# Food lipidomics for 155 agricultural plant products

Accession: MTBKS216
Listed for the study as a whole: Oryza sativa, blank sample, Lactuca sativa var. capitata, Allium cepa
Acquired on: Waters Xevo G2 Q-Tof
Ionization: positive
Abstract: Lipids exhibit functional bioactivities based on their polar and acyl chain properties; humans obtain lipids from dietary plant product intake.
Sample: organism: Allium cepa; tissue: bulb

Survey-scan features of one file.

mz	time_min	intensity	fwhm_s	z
188.962	8.78	8.2e2	1	-
916.839	8.78	2.8e2	2	-
892.814	8.78	8.2e2	3	1
879.838	8.78	4.5e2	1	-
190.955	8.79	6.6e2	3	-
865.813	8.79	4.6e2	3	-
693.426	8.79	4.4e2	1	-
420.317	8.79	3.2e2	2	-
872.587	8.79	7.0e2	1	-
914.853	8.79	4.7e2	1	-
856.734	8.79	4.4e2	2	-
893.838	8.79	3.9e2	4	-
199.174	8.80	4.8e2	2	-
690.517	8.80	4.5e2	2	-
900.775	8.80	4.3e2	2	-
966.880	8.80	4.0e2	2	-
392.287	8.80	4.0e2	3	-
167.034	8.80	5.0e2	10	-
926.828	8.80	7.8e2	3	-
855.744	8.81	5.5e2	5	-
573.494	8.81	4.7e2	2	-
864.798	8.81	3.6e2	5	-
955.828	8.81	3.3e2	1	-
921.836	8.81	3.7e2	2	-
967.873	8.81	3.3e2	3	-
714.518	8.81	3.1e2	2	-
671.464	8.81	3.0e2	6	-
871.723	8.81	3.0e2	3	1
338.338	8.82	4.5e2	2	-
129.102	8.82	4.4e2	2	-
710.486	8.82	4.7e2	2	-
915.823	8.83	6.8e2	3	-
169.135	8.83	4.6e2	2	-
689.487	8.83	4.4e2	5	-
882.773	8.84	5.5e2	7	-
897.734	8.84	4.3e2	5	-
890.842	8.85	4.1e2	5	-
965.851	8.85	3.4e2	4	-
392.284	8.86	3.9e2	4	-
919.859	8.87	7.9e2	4	1
